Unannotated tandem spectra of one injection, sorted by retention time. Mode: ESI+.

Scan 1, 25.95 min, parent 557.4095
103.045 333 / 105.061 323 / 117.085 464 / 185.074 293 / 286.132 409 /
290.101 318 / 324.215 323 / 349.241 373 / 371.234 717 / 411.343 303 /
423.308 409 / 503.351 298 / 524.373 404 / 538.320 358 / 539.353 545 /
541.347 298 / 554.378 318 / 555.360 999

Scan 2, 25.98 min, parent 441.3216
93.075 304 / 98.969 276 / 291.239 672 / 293.220 362 / 296.302 448 /
315.170 356 / 335.249 413 / 347.324 396 / 380.365 362 / 381.403 327 /
389.324 511 / 405.266 500 / 406.339 344 / 407.306 287 / 423.327 425 /
424.313 798 / 425.262 620 / 439.321 999

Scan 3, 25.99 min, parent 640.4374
133.085 506 / 267.271 919 / 309.170 466 / 321.229 664 / 346.268 999 /
347.277 568 / 353.217 449 / 415.279 422 / 459.275 458 / 479.336 409 /
485.293 479 / 503.306 453 / 529.313 422 / 605.404 568 / 608.345 647 /
624.392 853 / 635.365 708 / 638.339 475

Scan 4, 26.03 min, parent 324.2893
91.042 139 / 92.051 97 / 93.064 132 / 95.080 286 / 98.062 64 /
101.066 46 / 105.068 327 / 107.088 80 / 109.097 58 / 110.101 46 /
121.060 51 / 263.240 137 / 264.253 57 / 288.252 51 / 306.276 856 /
307.267 860 / 308.266 148 / 324.285 999

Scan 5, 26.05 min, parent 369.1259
91.047 66 / 93.063 36 / 103.050 104 / 105.066 999 / 106.070 85 /
121.060 112 / 122.090 46 / 133.080 44 / 291.227 32 / 324.288 81 /
327.076 456 / 328.086 63 / 353.288 35 / 369.127 44

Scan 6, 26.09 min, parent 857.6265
321.254 85 / 322.258 68 / 339.265 189 / 340.265 145 / 355.264 443 /
356.268 363 / 414.298 485 / 415.299 531 / 416.312 142 / 433.306 139 /
805.576 192 / 806.586 106 / 823.592 413 / 824.595 190 / 840.620 87 /
841.601 999 / 842.604 359 / 843.600 110

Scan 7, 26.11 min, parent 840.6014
321.251 171 / 339.258 409 / 340.272 240 / 355.265 962 / 356.268 499 /
414.305 999 / 415.302 641 / 416.307 161 / 432.319 320 / 433.317 223 /
787.568 332 / 804.547 182 / 805.577 666 / 806.582 203 / 822.576 185 /
823.586 785 / 824.601 330 / 840.592 225

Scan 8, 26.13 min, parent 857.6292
321.260 108 / 339.266 171 / 340.270 225 / 355.262 583 / 356.266 423 /
357.263 121 / 414.297 520 / 415.300 649 / 416.302 149 / 432.303 108 /
433.312 104 / 805.579 267 / 806.581 111 / 823.588 504 / 824.593 273 /
841.601 999 / 842.601 484 / 843.599 116

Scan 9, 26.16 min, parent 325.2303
91.048 33 / 103.052 44 / 104.055 33 / 105.065 999 / 122.093 95 /
143.085 35 / 265.142 31 / 306.269 62 / 309.224 52 / 323.130 62

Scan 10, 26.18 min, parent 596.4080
95.076 363 / 105.064 704 / 265.173 352 / 285.237 345 / 321.236 836 /
327.205 793 / 353.205 416 / 355.250 448 / 356.261 356 / 357.274 476 /
371.238 373 / 397.254 697 / 439.258 345 / 485.288 384 / 564.363 395 /
593.347 544 / 594.357 999 / 594.508 388

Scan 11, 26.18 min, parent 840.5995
337.254 294 / 339.254 288 / 355.256 747 / 356.284 570 / 358.283 297 /
414.296 735 / 415.299 849 / 424.282 294 / 432.302 405 / 433.308 393 /
450.332 282 / 786.574 288 / 804.553 291 / 805.588 999 / 806.584 342 /
822.580 366 / 823.586 768 / 824.587 450

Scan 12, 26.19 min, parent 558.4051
105.068 708 / 267.213 246 / 273.147 297 / 291.212 456 / 300.152 999 /
301.136 268 / 349.263 323 / 371.227 297 / 377.332 246 / 397.374 242 /
423.303 339 / 523.343 246 / 524.386 304 / 538.406 317 / 541.262 495 /
555.335 359 / 556.368 394 / 556.472 317

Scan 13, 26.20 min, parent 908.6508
109.088 854 / 284.274 693 / 305.184 644 / 321.243 660 / 419.248 693 /
434.132 677 / 450.346 693 / 480.193 564 / 482.529 596 / 486.309 612 /
503.326 741 / 509.281 999 / 560.223 709 / 598.404 644 / 607.457 580 /
663.426 644 / 892.615 999 / 894.310 741

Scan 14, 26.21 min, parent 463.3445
105.064 999 / 136.058 234 / 257.226 234 / 301.141 505 / 302.173 195 /
371.239 213 / 399.062 368 / 407.314 191 / 417.300 224 / 422.105 191 /
425.345 332 / 426.339 252 / 427.309 548 / 443.324 220 / 445.326 224 /
447.314 231 / 459.261 368 / 461.338 999

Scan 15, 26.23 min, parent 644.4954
105.066 94 / 267.229 79 / 305.226 79 / 335.214 83 / 353.202 106 /
359.252 95 / 371.215 93 / 405.294 79 / 411.390 119 / 415.264 151 /
437.331 96 / 459.277 703 / 460.270 246 / 624.473 97 / 627.448 99 /
642.373 106 / 642.502 165 / 644.488 999

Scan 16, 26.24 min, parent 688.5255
133.079 59 / 296.097 43 / 355.245 46 / 371.218 74 / 387.214 39 /
389.269 72 / 391.197 52 / 402.208 42 / 414.283 84 / 459.276 49 /
485.323 44 / 502.958 42 / 503.307 999 / 504.295 250 / 505.306 51 /
671.480 110 / 673.503 45 / 686.228 48

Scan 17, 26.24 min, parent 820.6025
350.276 101 / 356.256 95 / 380.262 95 / 417.253 101 / 423.298 999 /
424.323 196 / 433.331 101 / 447.294 97 / 453.214 95 / 547.342 142 /
565.420 91 / 587.357 134 / 588.338 101 / 786.607 147 / 803.561 138 /
804.590 219 / 805.824 93 / 820.602 733

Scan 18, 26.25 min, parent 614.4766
105.067 344 / 109.098 237 / 117.058 237 / 283.145 237 / 315.152 748 /
319.221 445 / 321.227 407 / 359.220 194 / 371.205 197 / 415.246 280 /
525.378 181 / 595.428 244 / 596.500 228 / 597.443 999 / 598.511 866 /
599.505 310 / 612.373 219 / 612.479 267

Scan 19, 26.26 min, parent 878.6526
100.084 741 / 266.076 790 / 298.044 758 / 315.143 790 / 353.805 693 /
376.320 660 / 431.313 999 / 436.298 693 / 447.271 854 / 470.210 660 /
483.360 660 / 508.277 725 / 517.339 854 / 526.311 677 / 529.359 660 /
537.667 693 / 609.342 741 / 874.336 758

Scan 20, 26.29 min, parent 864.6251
292.064 266 / 322.249 272 / 327.255 284 / 351.220 313 / 387.321 254 /
389.303 307 / 394.331 266 / 405.280 343 / 423.291 491 / 459.881 367 /
461.337 266 / 465.325 260 / 467.286 284 / 500.288 307 / 529.200 260 /
569.350 431 / 848.648 757 / 849.612 999

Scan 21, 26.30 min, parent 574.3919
95.087 295 / 105.068 999 / 109.101 298 / 121.094 249 / 277.139 269 /
324.145 262 / 353.245 295 / 361.236 334 / 363.261 233 / 371.199 383 /
435.218 262 / 441.260 422 / 518.389 223 / 528.404 246 / 537.409 269 /
554.381 311 / 556.376 311 / 572.347 501

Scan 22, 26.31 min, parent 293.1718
93.036 35 / 121.031 999 / 122.029 70 / 149.022 759 / 150.027 104 /
167.028 33

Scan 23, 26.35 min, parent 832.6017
101.055 999 / 102.060 150 / 133.079 91 / 268.164 90 / 337.245 102 /
373.276 99 / 375.192 121 / 376.321 108 / 423.309 317 / 433.305 220 /
435.293 130 / 453.286 110 / 599.345 102 / 667.427 93 / 816.593 128 /
817.598 377 / 829.586 106 / 832.593 887

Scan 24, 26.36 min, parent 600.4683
293.076 68 / 293.178 164 / 299.258 78 / 301.148 121 / 315.156 70 /
321.238 264 / 322.245 125 / 327.233 75 / 371.226 95 / 372.224 66 /
411.355 62 / 415.248 999 / 416.250 199 / 583.417 140 / 584.431 77 /
585.440 75 / 598.513 373 / 600.464 251

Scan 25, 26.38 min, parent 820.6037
111.122 30 / 265.198 29 / 302.272 57 / 312.080 36 / 340.314 29 /
355.216 39 / 422.248 31 / 423.297 159 / 493.209 30 / 523.267 44 /
583.428 37 / 637.367 33 / 659.390 43 / 764.512 32 / 803.574 146 /
804.582 258 / 805.577 83 / 820.606 999

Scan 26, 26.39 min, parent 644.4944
299.215 49 / 309.200 45 / 321.244 58 / 343.228 44 / 345.240 64 /
354.204 35 / 397.241 34 / 411.362 66 / 415.253 86 / 459.279 999 /
459.441 49 / 460.283 198 / 461.286 58 / 627.464 115 / 644.489 633

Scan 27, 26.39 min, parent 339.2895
81.045 47 / 96.084 51 / 105.066 999 / 107.085 62 / 108.092 48 /
110.052 59 / 117.064 46 / 122.087 57 / 130.067 47 / 143.067 82 /
144.080 67 / 145.055 50 / 156.075 59 / 313.219 57 / 317.976 50 /
321.281 471 / 322.273 72 / 337.295 88

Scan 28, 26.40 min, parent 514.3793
105.064 355 / 117.099 705 / 134.088 455 / 273.236 338 / 283.174 816 /
311.246 455 / 321.232 999 / 322.230 427 / 350.283 350 / 353.227 388 /
384.333 383 / 397.235 366 / 415.274 511 / 448.317 466 / 465.340 361 /
497.353 500 / 512.301 760 / 512.453 455

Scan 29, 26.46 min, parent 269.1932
98.976 617 / 102.857 86 / 105.064 493 / 115.050 604 / 121.090 247 /
128.065 999 / 129.059 715 / 144.084 210 / 158.136 481 / 171.078 900 /
185.108 284 / 219.221 234 / 267.134 395

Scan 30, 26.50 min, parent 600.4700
301.137 71 / 327.209 34 / 371.230 36 / 415.250 999 / 416.266 176 /
417.253 35 / 583.444 46 / 598.466 59

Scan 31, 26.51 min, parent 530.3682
95.076 152 / 105.069 276 / 311.216 137 / 312.241 124 / 325.226 226 /
327.192 114 / 340.316 211 / 341.306 119 / 343.235 264 / 361.245 999 /
362.240 165 / 363.243 274 / 381.331 134 / 503.298 173 / 512.428 129 /
514.413 175 / 528.313 335 / 528.459 178

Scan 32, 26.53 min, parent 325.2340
98.980 31 / 102.083 34 / 103.052 93 / 105.067 999 / 106.073 58 /
107.091 52 / 109.104 33 / 122.110 56 / 144.072 35 / 164.126 32 /
271.986 33 / 281.279 50 / 288.240 37 / 289.279 46 / 307.248 36 /
323.239 68 / 325.229 446

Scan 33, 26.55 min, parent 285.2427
96.085 922 / 98.973 788 / 109.106 557 / 110.094 711 / 126.028 807 /
261.988 615 / 265.127 634 / 269.253 999 / 270.807 883 / 282.807 423 /
283.280 192

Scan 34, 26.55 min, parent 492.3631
105.067 999 / 106.068 94 / 117.086 115 / 192.136 98 / 301.137 243 /
305.256 123 / 321.240 117 / 325.270 190 / 413.336 115 / 427.297 124 /
437.407 135 / 453.307 180 / 454.302 156 / 455.319 99 / 457.319 193 /
459.305 115 / 472.326 103 / 490.339 245

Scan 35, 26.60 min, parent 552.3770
95.082 59 / 105.066 109 / 283.177 90 / 321.226 55 / 323.243 42 /
327.216 54 / 329.194 44 / 371.230 352 / 384.225 47 / 485.300 46 /
547.333 88 / 548.334 45 / 548.505 49 / 549.384 68 / 550.326 53 /
550.391 71 / 550.540 101 / 552.372 999

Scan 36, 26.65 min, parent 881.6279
280.211 124 / 321.258 334 / 322.261 161 / 339.264 394 / 340.266 427 /
341.266 166 / 348.379 142 / 414.301 875 / 415.304 999 / 416.309 280 /
432.307 246 / 433.302 158 / 439.279 109 / 515.334 109 / 846.593 114 /
864.627 129 / 865.601 243 / 866.634 131

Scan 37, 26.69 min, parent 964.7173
99.072 216 / 117.086 130 / 291.205 92 / 349.265 132 / 366.248 92 /
385.224 99 / 423.296 128 / 425.300 99 / 458.326 101 / 466.359 107 /
489.278 124 / 534.864 92 / 551.357 149 / 564.392 120 / 582.425 164 /
948.678 290 / 950.708 97 / 964.723 999

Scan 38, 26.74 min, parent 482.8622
105.069 432 / 283.175 999 / 284.181 243 / 299.263 267 / 302.221 185 /
315.277 129 / 316.283 120 / 327.244 122 / 333.280 178 / 361.242 198 /
377.306 127 / 421.358 162 / 433.334 234 / 465.375 990 / 466.351 249 /
467.379 160 / 480.280 154 / 481.334 314

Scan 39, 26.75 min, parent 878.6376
141.156 161 / 295.233 301 / 306.199 168 / 316.060 158 / 332.217 354 /
339.263 351 / 371.249 158 / 407.334 197 / 414.299 999 / 415.273 233 /
416.166 183 / 424.337 172 / 451.333 186 / 470.171 197 / 497.100 175 /
600.572 158 / 863.592 369 / 864.648 190

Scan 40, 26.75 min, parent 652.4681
95.042 199 / 109.019 223 / 136.064 235 / 269.209 250 / 285.224 192 /
299.221 348 / 327.146 376 / 341.210 354 / 345.197 229 / 347.227 241 /
348.288 205 / 349.258 241 / 362.223 229 / 523.409 226 / 581.396 214 /
619.354 208 / 649.464 547 / 650.446 999

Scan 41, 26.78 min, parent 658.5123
271.262 85 / 309.190 33 / 315.291 59 / 327.193 48 / 353.206 30 /
355.253 38 / 441.257 31 / 459.282 148 / 460.285 38 / 467.338 42 /
593.339 33 / 623.423 34 / 640.480 47 / 641.479 493 / 642.475 210 /
643.492 53 / 656.557 64 / 658.503 999

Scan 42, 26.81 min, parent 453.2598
91.054 141 / 98.976 496 / 122.102 124 / 123.097 126 / 282.278 129 /
291.186 191 / 293.176 161 / 299.252 999 / 300.259 466 / 315.181 151 /
317.120 146 / 401.338 223 / 415.308 218 / 417.308 161 / 433.313 164 /
435.288 134 / 436.380 186 / 451.303 967

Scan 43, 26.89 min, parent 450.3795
145.122 980 / 275.201 215 / 281.163 999 / 282.142 209 / 283.161 350 /
285.243 190 / 293.194 228 / 299.256 696 / 305.105 484 / 325.266 587 /
413.318 184 / 414.311 222 / 415.301 315 / 417.345 234 / 431.230 297 /
431.337 219 / 432.250 275 / 433.250 453

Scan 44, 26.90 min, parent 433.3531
105.057 141 / 112.071 78 / 123.084 82 / 131.069 70 / 275.128 78 /
278.194 80 / 291.210 112 / 312.168 170 / 317.223 73 / 325.266 99 /
341.300 95 / 356.282 144 / 396.335 88 / 397.321 73 / 412.238 95 /
414.320 999 / 415.325 228 / 431.293 197

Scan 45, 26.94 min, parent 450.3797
98.983 139 / 103.046 83 / 133.084 98 / 145.121 999 / 281.167 229 /
283.157 122 / 290.231 95 / 299.255 119 / 305.112 181 / 307.102 85 /
325.197 127 / 327.177 152 / 339.276 162 / 414.294 115 / 415.257 111 /
434.335 148 / 435.258 224 / 448.318 181

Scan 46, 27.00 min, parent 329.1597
95.008 41 / 95.080 38 / 98.984 48 / 103.049 34 / 105.066 999 /
106.068 103 / 110.101 40 / 111.013 65 / 129.016 94 / 155.136 34 /
158.967 55 / 275.197 34 / 292.284 48 / 294.246 43 / 298.689 50 /
312.297 32 / 327.226 652

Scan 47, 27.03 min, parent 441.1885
105.057 418 / 117.051 185 / 133.089 229 / 349.288 232 / 388.334 276 /
401.264 294 / 404.358 185 / 405.346 280 / 407.331 578 / 421.357 229 /
422.343 607 / 423.336 360 / 424.342 207 / 425.292 185 / 427.265 229 /
439.259 429 / 439.367 341 / 441.187 999

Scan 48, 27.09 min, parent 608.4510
117.078 557 / 154.081 287 / 291.215 999 / 299.256 295 / 315.233 254 /
317.702 422 / 349.266 573 / 355.263 258 / 407.281 540 / 425.202 307 /
428.335 303 / 465.336 757 / 514.381 332 / 575.488 340 / 592.390 254 /
605.422 270 / 606.199 262 / 606.406 778

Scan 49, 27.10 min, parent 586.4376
117.112 207 / 291.213 283 / 309.182 258 / 349.250 393 / 365.245 292 /
393.219 189 / 407.307 471 / 411.362 999 / 412.396 283 / 425.199 220 /
441.286 346 / 465.349 207 / 533.451 182 / 541.404 189 / 569.348 198 /
583.318 195 / 583.505 223 / 584.486 254

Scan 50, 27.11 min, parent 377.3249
97.097 605 / 109.098 999 / 113.049 658 / 117.065 421 / 121.100 487 /
285.219 394 / 296.085 592 / 301.084 552 / 304.250 394 / 319.250 526 /
322.254 460 / 325.322 368 / 331.210 552 / 347.330 421 / 358.288 500 /
359.278 381 / 361.299 487 / 375.267 973

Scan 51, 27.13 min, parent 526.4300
105.066 123 / 133.085 95 / 255.225 51 / 271.264 51 / 283.179 133 /
293.224 68 / 315.285 83 / 327.201 782 / 328.198 133 / 333.282 52 /
419.355 48 / 509.396 999 / 510.282 75 / 510.413 378 / 511.419 92 /
523.341 72 / 524.324 58 / 524.560 74

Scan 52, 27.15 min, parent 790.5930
309.212 20 / 353.212 52 / 389.262 66 / 390.262 23 / 391.284 23 /
405.268 20 / 423.295 34 / 493.254 48 / 494.266 25 / 503.304 31 /
563.469 20 / 591.358 38 / 603.533 30 / 605.535 206 / 773.558 185 /
774.556 101 / 775.545 25 / 790.588 999

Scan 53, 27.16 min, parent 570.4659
283.177 130 / 299.257 57 / 300.246 60 / 309.193 49 / 315.287 122 /
319.104 41 / 327.195 87 / 371.226 590 / 372.224 126 / 419.275 37 /
509.398 51 / 536.368 43 / 537.461 39 / 553.429 999 / 554.436 161 /
555.497 53 / 567.350 78 / 568.442 101

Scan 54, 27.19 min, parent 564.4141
107.082 338 / 109.097 313 / 111.073 304 / 117.077 313 / 136.054 313 /
291.216 999 / 299.262 397 / 321.207 289 / 349.264 451 / 357.140 387 /
407.307 441 / 413.349 343 / 419.225 485 / 426.203 465 / 435.280 397 /
544.385 367 / 548.361 323 / 562.382 318

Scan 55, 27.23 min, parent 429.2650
271.149 94 / 307.156 69 / 319.223 999 / 320.231 173 / 427.317 32 /
429.265 461

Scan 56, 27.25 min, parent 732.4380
105.072 512 / 309.174 158 / 311.223 104 / 321.234 229 / 331.200 186 /
437.319 100 / 505.272 100 / 507.313 260 / 508.282 157 / 509.292 102 /
611.355 999 / 612.357 325 / 681.477 99 / 715.418 450 / 716.442 307 /
717.478 389 / 729.484 115 / 730.508 178

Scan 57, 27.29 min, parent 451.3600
98.980 132 / 103.048 87 / 105.070 229 / 291.166 90 / 299.254 999 /
300.251 190 / 307.097 137 / 309.187 242 / 334.043 94 / 355.293 104 /
373.297 87 / 379.236 87 / 389.305 160 / 414.291 107 / 415.318 87 /
434.378 87 / 435.227 214 / 449.300 359

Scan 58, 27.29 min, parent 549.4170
105.071 53 / 321.267 104 / 339.264 257 / 340.267 54 / 357.275 87 /
495.379 307 / 496.373 81 / 513.390 999 / 514.395 299 / 515.385 73 /
546.487 32 / 547.383 79

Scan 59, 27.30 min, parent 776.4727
97.093 251 / 105.066 909 / 363.273 203 / 391.303 209 / 425.200 242 /
430.290 313 / 459.266 206 / 467.319 267 / 551.323 297 / 655.366 999 /
656.377 293 / 656.530 216 / 758.220 203 / 759.412 213 / 760.488 377 /
761.526 961 / 762.509 406 / 763.528 309

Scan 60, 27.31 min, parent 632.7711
134.083 333 / 136.066 378 / 279.176 641 / 299.261 999 / 309.204 358 /
330.303 353 / 337.216 333 / 356.218 343 / 370.247 592 / 425.232 497 /
439.303 298 / 442.301 318 / 443.335 323 / 583.428 313 / 597.417 323 /
601.386 308 / 617.427 696 / 630.442 984

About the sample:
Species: Niallia circulans
Acquired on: micrOTOF-Q II
Preparation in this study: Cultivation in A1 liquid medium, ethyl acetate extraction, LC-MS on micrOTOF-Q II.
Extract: ethyl acetate
Material: culture extract
Medium: A1 liquid medium
Title: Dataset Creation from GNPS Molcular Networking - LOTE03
